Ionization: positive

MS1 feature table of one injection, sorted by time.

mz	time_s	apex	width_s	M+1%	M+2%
567.582	951	4.3e1	7	-	-
512.522	951	3.1e1	4	-	-
684.628	951	1.8e1	5	-	-
138.979	951	1.6e1	5	-	-
635.637	952	2.9e1	9	-	-
537.520	952	2.8e1	6	-	-
145.956	952	2.7e1	9	-	-
642.581	952	2.5e1	4	-	-
628.586	952	2.4e1	4	-	-
544.495	952	2.2e1	12	-	-
675.676	952	1.5e1	4	-	-
696.655	952	1.5e1	4	-	-
662.661	952	4.1e1	17	-	-
664.673	952	3.8e1	5	-	-
676.679	952	3.1e1	8	-	-
756.564	952	2.8e1	6	-	-
584.624	952	2.4e1	4	-	-
587.525	952	2.0e1	3	-	-
680.691	952	1.8e1	8	-	-
602.568	953	4.6e1	13	-	-
146.987	953	3.5e1	4	-	-
182.195	953	2.8e1	11	-	-
313.246	953	2.7e1	2	-	-
558.491	953	2.2e1	6	-	-
643.608	953	2.1e1	4	-	-
691.694	953	1.5e1	5	-	-
499.516	953	1.3e1	7	-	-
636.648	953	4.8e1	10	-	-
586.543	953	3.6e1	16	-	-
560.523	953	3.6e1	4	-	-
532.499	953	2.1e1	4	-	-
518.467	953	2.0e1	3	-	-
650.448	953	2.0e1	6	-	-
245.881	953	1.8e1	5	-	-
545.473	953	1.5e1	6	-	-
576.549	954	5.2e1	10	-	-
588.552	954	4.2e1	9	-	-
112.521	954	3.3e1	18	-	-
523.515	954	2.8e1	5	-	-
525.524	954	2.5e1	15	-	-
666.699	954	2.4e1	5	-	-
702.697	954	2.1e1	4	-	-
757.576	954	1.7e1	4	-	-
112.094	954	1.3e1	3	-	-
650.669	954	4.4e1	13	-	-
607.595	954	4.3e1	6	-	-
600.557	954	3.3e1	7	-	-
551.543	954	3.1e1	5	-	-
782.565	954	2.9e1	3	-	-
553.561	954	2.9e1	7	-	-
541.565	954	2.6e1	5	-	-
583.612	954	2.0e1	4	-	-
927.227	954	1.8e1	4	-	-
590.570	955	6.2e1	22	59	-
186.981	955	5.1e1	8	-	-
614.578	955	2.9e1	5	-	-
619.597	955	2.9e1	4	-	-
692.702	955	2.4e1	4	-	-
384.360	955	2.3e1	4	-	-
371.281	955	1.3e1	6	-	-
674.664	955	3.2e1	13	-	-
672.643	955	3.1e1	22	-	-
395.232	955	2.6e1	5	-	-
656.620	955	2.2e1	4	-	-
663.481	955	1.9e1	5	-	-
691.506	955	1.8e1	7	-	-
661.642	955	1.7e1	5	-	-
604.590	956	6.0e1	22	-	-
618.609	956	5.6e1	9	-	-
628.585	956	3.4e1	8	-	-
539.540	956	2.8e1	6	-	-
559.509	956	1.8e1	5	-	-
217.105	956	1.2e1	5	-	-
760.588	956	3.1e1	7	-	-
556.585	956	2.8e1	8	-	-
649.642	956	2.4e1	4	-	-
571.491	956	2.2e1	5	-	-
667.705	956	2.0e1	3	-	-
530.479	956	2.0e1	3	-	-
441.329	956	1.6e1	7	-	-
335.284	956	1.3e1	5	-	-
124.092	956	1.2e1	7	-	-
634.636	957	4.9e1	8	-	-
565.549	957	3.4e1	3	-	-
510.511	957	3.3e1	6	-	-
561.516	957	2.8e1	9	-	-
712.673	957	1.6e1	3	-	-
355.275	957	1.4e1	7	-	-
536.524	957	5.3e1	9	-	-
512.522	957	3.0e1	13	-	-
597.613	957	2.0e1	8	-	-
734.756	957	1.5e1	6	-	-
184.989	958	6.1e1	4	-	-
576.558	958	5.4e1	7	-	-
648.655	958	4.9e1	6	42	96
646.636	958	4.4e1	13	-	-
540.552	958	4.2e1	7	-	-
631.609	958	2.7e1	4	-	-
140.966	958	1.9e1	6	-	-
679.700	958	1.8e1	6	-	-
742.718	958	1.3e1	6	-	-
638.665	958	3.4e1	5	54	-
508.497	958	3.2e1	10	-	-
496.497	958	3.1e1	9	-	-
511.505	958	2.0e1	14	-	-
557.488	958	1.6e1	4	-	-
571.603	958	1.5e1	4	-	-
341.274	958	1.3e1	5	-	-
624.640	959	3.7e1	4	-	-
577.549	959	2.9e1	5	-	-
661.665	959	2.3e1	6	-	-
165.992	959	1.9e1	9	-	-
584.611	959	1.8e1	6	-	-
548.519	959	4.6e1	9	-	-
563.545	959	3.5e1	9	-	-
498.508	959	3.5e1	16	-	-
522.500	959	3.4e1	2	-	-
520.495	959	3.3e1	19	-	-
678.704	959	2.7e1	6	-	-
284.917	959	2.5e1	5	-	-
587.536	959	2.1e1	12	-	-
718.721	959	1.7e1	7	-	-
596.612	960	4.9e1	7	-	-
662.660	960	4.1e1	9	-	-
690.477	960	3.2e1	7	-	-
663.460	960	2.0e1	6	-	-
691.701	960	1.7e1	4	-	-
730.726	960	1.4e1	4	-	-
582.602	960	4.9e1	20	-	-
581.586	960	3.7e1	19	-	-
508.485	960	3.2e1	8	-	-
716.572	960	2.0e1	5	-	-
633.615	961	3.3e1	11	-	-
546.500	961	3.0e1	3	-	-
506.475	961	2.9e1	13	-	-
250.179	961	2.4e1	5	-	-
556.587	961	2.2e1	5	-	-
692.718	961	2.0e1	6	-	-
385.287	961	1.9e1	3	-	-
397.295	961	1.5e1	2	-	-
613.550	961	1.3e1	5	-	-
568.589	961	6.1e1	15	48	-
688.673	961	2.8e1	7	-	-
541.558	961	2.3e1	3	-	-
561.532	961	2.1e1	4	-	-
702.695	961	1.9e1	6	-	-
533.491	961	1.9e1	9	-	-
611.648	961	1.7e1	5	-	-
648.646	962	5.7e1	13	-	-
367.290	962	5.4e1	3	-	-
293.291	962	4.2e1	4	-	-
537.518	962	3.6e1	3	-	-
584.600	962	2.6e1	3	-	-
470.471	962	2.1e1	5	-	-
687.660	962	1.7e1	5	-	-
486.494	962	1.4e1	6	-	-
538.546	962	4.8e1	5	-	-
619.614	962	3.4e1	5	-	-
339.347	962	2.7e1	5	-	-
597.631	962	2.2e1	6	-	-
424.372	962	1.4e1	3	-	-
222.151	962	1.4e1	2	-	-
618.600	963	6.3e1	11	-	-
550.538	963	5.2e1	14	57	-
756.565	963	3.2e1	6	-	-
487.363	963	1.8e1	4	-	-
714.500	963	1.7e1	5	-	-
113.966	963	1.6e1	13	-	-
716.732	963	1.6e1	4	-	-
649.649	964	3.0e1	9	-	-
658.630	964	2.9e1	9	-	-
553.558	964	2.7e1	4	-	-
589.554	964	2.7e1	13	-	-
625.633	964	2.6e1	3	-	-
506.486	964	1.9e1	5	-	-
642.607	964	3.0e1	15	-	-
581.597	964	2.6e1	3	-	-
682.660	964	2.4e1	5	-	-
497.494	964	1.7e1	4	-	-
217.113	964	1.6e1	11	-	-
504.448	964	1.6e1	4	-	-
806.574	964	1.6e1	4	-	-
115.968	964	1.4e1	4	-	-
719.728	964	1.3e1	9	-	-
664.675	965	3.7e1	7	-	-
652.686	965	3.2e1	7	-	-
546.509	965	2.9e1	5	-	-
680.706	965	2.8e1	3	-	-
583.608	965	2.8e1	8	-	-
145.959	965	2.3e1	8	-	-
407.339	965	1.9e1	7	-	-
689.664	965	1.8e1	5	-	-
615.568	965	1.7e1	4	-	-
720.749	965	1.6e1	6	-	-
620.617	965	5.9e1	20	-	-
577.566	965	2.9e1	6	-	-
661.656	965	2.5e1	5	-	-
665.668	965	2.4e1	9	-	-
558.508	965	1.5e1	3	-	-
531.471	965	1.3e1	6	-	-
